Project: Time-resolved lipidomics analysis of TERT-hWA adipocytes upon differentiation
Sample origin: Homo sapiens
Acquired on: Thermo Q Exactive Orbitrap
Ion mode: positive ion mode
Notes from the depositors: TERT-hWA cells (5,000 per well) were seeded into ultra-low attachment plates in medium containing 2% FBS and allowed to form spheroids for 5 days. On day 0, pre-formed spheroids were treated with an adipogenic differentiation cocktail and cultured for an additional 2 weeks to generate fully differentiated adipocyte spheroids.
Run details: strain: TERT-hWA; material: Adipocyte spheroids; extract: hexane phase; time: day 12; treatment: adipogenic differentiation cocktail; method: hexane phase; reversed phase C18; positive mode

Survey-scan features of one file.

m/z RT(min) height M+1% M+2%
365.8158 4.80 2.2e4 - -
472.3792 4.84 1.7e5 31 -
371.2583 4.84 6.1e4 - -
788.6102 4.84 3.5e4 - -
902.3956 4.89 3.4e5 60 -
930.4269 4.89 2.3e5 69 -
363.2530 4.89 9.7e4 - -
326.3056 4.89 3.2e4 - -
480.3895 4.89 2.6e4 - -
552.7887 4.89 2.5e4 - -
934.5668 4.89 2.3e4 - -
271.1155 4.89 2.3e4 - -
344.3164 4.89 2.2e4 - -
356.2797 4.93 1.1e5 - -
460.3638 4.93 4.6e4 - -
955.4978 4.93 3.6e4 - -
508.8575 4.93 3.4e4 - -
744.5839 4.93 3.4e4 - -
251.1278 4.93 2.8e4 - -
672.7780 4.93 2.2e4 - -
519.3720 4.98 7.6e4 - -
422.3042 4.98 2.8e4 - -
378.3220 4.98 2.6e4 - -
488.3952 4.98 2.6e4 - -
425.3056 5.02 1.4e5 - -
406.3296 5.02 1.2e5 36 -
437.2690 5.02 6.8e4 - -
927.5028 5.02 6.2e4 58 -
431.3845 5.02 5.9e4 - -
366.2425 5.02 5.1e4 - -
377.2692 5.02 5.0e4 - -
700.5580 5.02 4.3e4 - -
562.8179 5.02 3.9e4 - -
911.5290 5.02 3.0e4 - -
488.3742 5.02 2.3e4 - -
429.4058 5.07 1.4e5 - -
384.3477 5.07 1.3e5 29 -
637.4692 5.07 5.7e4 - -
906.5738 5.07 3.7e4 - -
450.3798 5.07 2.9e4 - -
346.0096 5.07 2.4e4 - -
322.2955 5.07 2.1e4 - -
434.3261 5.07 2.1e4 - -
527.9053 5.07 2.0e4 - -
358.2509 5.11 2.6e5 - -
411.2899 5.11 2.3e5 - -
451.2824 5.11 1.5e5 - -
474.3587 5.11 8.0e4 - -
656.5315 5.11 3.6e4 - -
659.9840 5.11 3.4e4 - -
367.2826 5.11 2.6e4 - -
338.2541 5.11 2.3e4 - -
392.2667 5.11 2.3e4 - -
362.3632 5.16 1.4e5 22 -
444.3235 5.16 4.6e4 - -
422.2766 5.16 3.9e4 - -
365.2667 5.16 3.8e4 - -
399.2666 5.16 3.1e4 - -
408.9192 5.16 2.9e4 - -
444.4051 5.16 2.6e4 - -
527.3742 5.20 2.4e5 - -
317.3054 5.20 2.1e5 22 -
339.2877 5.20 5.1e4 - -
612.5052 5.20 4.1e4 - -
637.9707 5.20 3.9e4 - -
379.2822 5.20 3.9e4 - -
703.5087 5.20 3.0e4 - -
260.1941 5.20 2.6e4 - -
403.3618 5.20 2.3e4 - -
436.3027 5.20 2.1e4 - -
572.4320 5.25 2.4e5 - -
656.2268 5.25 9.8e4 56 51
681.4953 5.25 4.1e4 81 -
348.3108 5.25 3.3e4 - -
412.4157 5.25 3.3e4 - -
275.2374 5.25 2.6e4 - -
337.2356 5.25 2.4e4 - -
571.4294 5.29 6.8e4 - -
593.4426 5.29 6.5e4 - -
568.4788 5.29 5.6e4 - -
406.3525 5.29 5.2e4 - -
265.1800 5.29 3.2e4 - -
357.3002 5.29 3.1e4 - -
399.2898 5.34 3.3e5 - -
444.3477 5.34 3.1e5 - -
659.4821 5.34 5.6e4 - -
340.3940 5.34 4.6e4 - -
498.8281 5.34 3.9e4 - -
318.2278 5.34 3.2e4 - -
299.2583 5.34 3.2e4 - -
295.2116 5.34 3.0e4 - -
373.0696 5.34 2.9e4 - -
266.1390 5.34 2.7e4 - -
295.9570 5.34 2.7e4 - -
284.2223 5.34 2.4e4 - -
606.4163 5.38 3.5e5 51 -
611.3715 5.38 3.0e5 - -
310.3107 5.38 1.7e5 - -
615.4559 5.38 7.1e4 64 -
549.4167 5.38 6.0e4 - -
329.3528 5.38 5.6e4 - -
654.4945 5.38 4.4e4 - -
300.2781 5.38 3.7e4 - -
269.1366 5.38 3.2e4 - -
328.3212 5.43 1.0e5 - -
413.3039 5.43 8.9e4 - -
524.4526 5.43 6.1e4 - -
682.5255 5.43 4.5e4 - -
408.3326 5.43 2.8e4 - -
384.3840 5.43 2.5e4 - -
659.4502 5.47 4.4e4 - -
268.1756 5.47 3.2e4 - -
528.7711 5.47 3.0e4 - -
507.3670 5.52 1.1e5 - -
502.4105 5.52 8.5e4 - -
480.4262 5.52 6.5e4 - -
375.3472 5.52 3.4e4 - -
304.3003 5.52 3.1e4 - -
431.9176 5.52 2.5e4 - -
422.3269 5.56 3.8e5 30 -
450.3582 5.56 2.0e5 32 -
300.8957 5.56 1.5e5 - -
552.3534 5.56 7.6e4 - -
871.5616 5.56 7.2e4 64 -
473.3211 5.56 6.8e4 - -
478.3531 5.56 6.8e4 - -
798.5911 5.56 6.1e4 - -
416.8130 5.56 6.0e4 - -
530.4425 5.56 5.9e4 - -
481.2557 5.56 5.7e4 - -
332.8402 5.56 5.6e4 - -
261.1488 5.56 5.5e4 - -
571.9314 5.56 4.4e4 - -
626.8451 5.56 3.2e4 - -
557.4458 5.56 3.1e4 - -
566.8159 5.56 2.8e4 - -
331.2233 5.61 4.9e4 - -
272.1495 5.61 4.1e4 - -
319.2846 5.61 3.5e4 - -
353.3418 5.61 3.0e4 - -
436.4000 5.65 1.1e5 - -
527.4035 5.65 5.6e4 - -
334.8372 5.65 5.0e4 - -
505.3901 5.65 4.1e4 - -
360.8508 5.65 3.4e4 - -
285.2427 5.65 3.0e4 - -
538.8003 5.70 5.4e4 - -
290.2846 5.70 4.9e4 - -
549.9184 5.70 4.5e4 - -
338.7967 5.70 3.9e4 - -
288.2534 5.70 3.4e4 - -
740.7651 5.70 3.2e4 - -
256.8506 5.70 3.1e4 - -
262.2532 5.70 2.7e4 - -
472.4365 5.74 3.5e5 - -
444.4049 5.74 2.8e5 - -
430.3897 5.74 2.6e5 - -
458.4209 5.74 2.3e5 - -
301.2374 5.74 1.3e5 - -
426.8422 5.74 7.2e4 - -
461.3092 5.74 6.1e4 - -
348.8255 5.74 5.2e4 - -
483.3774 5.74 4.3e4 - -
271.1155 5.74 4.0e4 - -
371.1014 5.74 4.0e4 - -
305.2522 5.74 3.7e4 - -
307.8570 5.74 3.6e4 - -
429.8440 5.74 3.5e4 - -
550.3895 5.79 1.6e5 - -
468.8157 5.79 7.0e4 - -
478.4104 5.79 5.6e4 - -
606.7878 5.79 4.3e4 - -
523.3144 5.79 3.9e4 - -
340.7935 5.79 3.6e4 - -
370.1290 5.79 3.5e4 - -
541.4509 5.79 3.4e4 - -
390.7994 5.79 3.2e4 - -
479.3372 5.79 3.1e4 - -
283.2261 5.79 3.0e4 - -
545.3397 5.83 3.6e5 34 -
562.3663 5.83 2.6e5 - -
420.3687 5.83 9.1e4 - -
401.3415 5.83 7.6e4 - -
1131.6181 5.83 6.6e4 - -
478.1786 5.88 1.6e5 48 27
484.3795 5.88 9.0e4 - -
400.8280 5.88 7.7e4 - -
362.3268 5.88 3.5e4 - -
352.2484 5.88 2.8e4 - -
368.2351 5.92 3.5e5 26 -
427.2826 5.92 5.3e4 - -
519.3604 5.97 1.8e5 - -
538.1454 5.97 1.3e5 48 39
384.2081 5.97 3.0e4 - -
567.3217 6.01 1.4e5 36 -
490.3454 6.01 1.2e5 38 -
955.5708 6.01 1.0e5 - -
563.3702 6.01 9.8e4 - -
518.3764 6.01 8.2e4 - -
298.3107 6.01 4.7e4 - -
583.2957 6.01 4.4e4 - -
575.3927 6.01 4.4e4 - -
672.5041 6.01 4.2e4 - -
939.5954 6.01 4.0e4 - -
376.3786 6.01 3.2e4 - -
331.3209 6.01 2.5e4 - -
418.8103 6.01 2.2e4 - -
560.4234 6.06 2.5e5 36 -
532.3923 6.06 1.2e5 38 -
688.5392 6.06 5.9e4 - -
693.4923 6.06 5.4e4 - -
592.4035 6.06 4.3e4 - -
376.3422 6.06 3.0e4 - -
323.1898 6.06 2.1e4 - -
497.2588 6.10 2.6e5 31 -
546.4077 6.10 1.3e5 38 -
730.2459 6.10 9.0e4 - -
364.3574 6.10 7.9e4 - -
990.6677 6.10 7.7e4 62 -
520.3635 6.10 6.7e4 - -
407.3342 6.10 3.1e4 - -
406.7851 6.10 2.7e4 - -
983.5656 6.15 2.5e5 64 28
967.5916 6.15 1.1e5 62 -
504.3994 6.15 3.3e4 - -
536.4528 6.15 2.5e4 - -
504.3915 6.15 2.4e4 - -
962.6349 6.19 1.6e5 59 26
522.3116 6.19 8.8e4 - -
831.5749 6.19 4.2e4 - -
381.3193 6.19 3.0e4 - -
362.2168 6.19 2.4e4 - -
476.3523 6.24 2.2e5 - -
682.5255 6.24 3.5e4 - -
280.1752 6.24 3.1e4 - -
368.4255 6.28 2.2e5 28 -
521.2698 6.28 6.1e4 - -
482.3245 6.28 4.8e4 - -
266.1391 6.28 2.9e4 - -
265.1801 6.28 2.5e4 - -
578.4220 6.33 6.8e4 - -
687.4813 6.33 3.8e4 - -
373.0697 6.33 3.4e4 - -
742.7629 6.33 2.7e4 - -
399.1781 6.33 2.3e4 - -
661.4656 6.37 2.2e5 41 -
656.5103 6.37 1.9e5 46 -
684.5412 6.37 1.4e5 38 -
677.4391 6.37 5.3e4 - -
462.1471 6.37 3.7e4 - -
294.2279 6.42 2.8e4 - -
328.2485 6.42 2.7e4 - -
283.1905 6.42 2.1e4 - -
345.3367 6.46 3.4e4 - -
596.5101 6.46 3.2e4 - -
280.0970 6.46 3.0e4 - -
302.2328 6.46 2.7e4 - -
472.3191 6.51 3.1e5 32 -
590.4338 6.51 2.5e5 - -
541.2850 6.51 2.1e5 - -
576.4182 6.51 2.1e5 - -
369.2429 6.51 1.2e5 - -
399.3475 6.51 3.8e4 - -
694.8331 6.51 3.2e4 - -
528.7712 6.51 3.0e4 - -
288.2536 6.51 2.7e4 - -
323.1903 6.51 2.5e4 - -
604.4002 6.55 3.0e5 - -
326.3420 6.55 1.6e5 24 -
632.4315 6.55 1.6e5 - -
721.5231 6.55 4.5e4 - -
286.2015 6.55 3.4e4 - -
453.2990 6.55 3.3e4 - -
716.5701 6.55 2.6e4 - -
634.4475 6.60 3.8e5 46 -
381.2791 6.60 1.7e5 - -
589.3895 6.60 1.2e5 - -
606.4164 6.60 1.1e5 - -
397.3315 6.60 8.4e4 - -
442.3896 6.60 8.2e4 - -
611.3719 6.60 6.2e4 - -
476.3735 6.60 5.0e4 - -
552.4838 6.60 4.6e4 - -
444.2877 6.60 4.2e4 - -
439.8719 6.60 2.7e4 - -
404.3315 6.64 1.4e5 - -
402.8249 6.64 7.2e4 - -
535.3991 6.64 2.9e4 - -
304.2123 6.64 2.7e4 - -
357.3840 6.68 4.5e4 - -
431.3164 6.68 3.7e4 - -
284.2223 6.68 2.7e4 - -
508.4577 6.73 6.1e4 - -
489.3989 6.73 3.8e4 - -
477.3556 6.73 3.4e4 - -
392.7958 6.73 3.0e4 - -
305.2525 6.73 2.8e4 - -
476.9064 6.73 2.6e4 - -
493.3506 6.77 1.0e5 32 -
303.2898 6.77 2.2e4 - -
471.2879 6.82 3.6e5 32 -
572.4529 6.82 1.3e5 35 -
516.4268 6.82 1.3e5 34 -
577.4082 6.82 1.2e5 34 -
600.4870 6.82 1.2e5 - -
593.3827 6.82 4.1e4 - -
618.4526 6.86 2.7e5 47 -
267.1207 6.86 2.3e4 - -
914.4322 6.91 3.3e5 59 -
573.3948 6.91 3.2e5 37 -
891.3563 6.91 1.8e5 49 -
886.4008 6.91 1.6e5 - -
488.3954 6.91 1.2e5 - -
869.3739 6.91 9.6e4 - -
509.3255 6.91 4.0e4 - -
458.4211 6.91 2.3e4 - -
464.4315 6.95 7.5e4 - -
299.1469 6.95 3.3e4 - -
483.2886 6.95 2.7e4 - -
580.2287 6.99 9.3e4 48 35
467.3140 6.99 7.9e4 - -
689.4975 6.99 6.0e4 - -
712.5733 6.99 3.8e4 - -
612.1643 7.04 1.7e5 57 39
490.3896 7.04 1.2e5 34 -
445.3319 7.04 1.1e5 35 -
448.4004 7.04 5.1e4 - -
776.2332 7.08 2.9e5 74 60
372.0664 7.08 2.3e5 - -
292.8637 7.08 4.3e4 - -
1159.6865 7.13 1.3e5 67 -
687.4154 7.13 1.3e5 - -
393.2876 7.13 3.8e4 - -
302.2328 7.13 2.7e4 - -
283.9731 7.13 2.7e4 - -
367.2270 7.17 1.6e5 - -
420.4054 7.17 9.5e4 - -
1138.7571 7.17 8.7e4 - -
564.3673 7.17 8.5e4 - -
1143.7120 7.17 6.8e4 - -
317.3053 7.17 3.0e4 - -
422.2904 7.17 3.0e4 - -
315.1781 7.17 3.0e4 - -
432.3266 7.22 2.2e5 - -
359.8592 7.22 4.3e4 - -
572.8482 7.22 3.6e4 - -
294.2643 7.22 3.4e4 - -
887.6382 7.22 3.3e4 - -
536.4532 7.22 3.1e4 - -
520.4367 7.26 3.4e5 - -
492.4428 7.26 1.1e5 32 -
358.8542 7.26 9.0e4 - -
447.3735 7.26 8.7e4 - -
492.4353 7.26 7.0e4 - -
534.4164 7.26 6.2e4 - -
901.6526 7.26 5.4e4 62 -
492.3572 7.26 4.2e4 - -
674.7753 7.26 4.0e4 - -
510.3560 7.31 2.7e5 37 -
447.3798 7.31 1.4e5 - -
931.6434 7.31 1.3e5 62 25
469.3020 7.31 7.3e4 - -
469.3573 7.31 5.3e4 - -
447.3059 7.31 4.7e4 - -
529.3875 7.31 3.6e4 - -
421.8894 7.31 3.3e4 - -
366.3733 7.35 2.2e5 - -
859.6065 7.35 1.7e5 62 -
492.3678 7.35 1.2e5 - -
695.4633 7.35 7.8e4 - -
910.7141 7.35 6.9e4 - -
537.3174 7.35 5.7e4 - -
603.4241 7.35 4.6e4 - -
492.4544 7.35 3.7e4 - -
318.2280 7.35 3.6e4 - -
377.3265 7.35 3.4e4 - -
252.9975 7.35 3.0e4 - -
406.7849 7.35 2.6e4 - -
278.1318 7.35 2.4e4 - -
521.4402 7.40 1.1e5 - -
376.3787 7.40 8.5e4 - -
272.9448 7.40 4.3e4 - -
291.8718 7.40 4.0e4 - -
349.2374 7.40 3.7e4 - -
699.7973 7.40 3.6e4 - -
460.7834 7.40 3.0e4 - -
615.4879 7.40 3.0e4 - -
280.0971 7.40 2.6e4 - -
515.3164 7.44 3.6e5 - -
571.3788 7.44 3.6e5 40 -
525.3005 7.44 2.7e5 45 -
593.3607 7.44 2.2e5 - -
420.2899 7.44 8.9e4 - -
289.1799 7.44 8.0e4 - -
499.9054 7.44 3.4e4 - -
283.1755 7.44 3.1e4 - -
274.1648 7.44 2.9e4 - -
469.3644 7.49 7.8e4 36 -
459.3474 7.49 3.5e4 - -
305.2522 7.49 3.3e4 - -
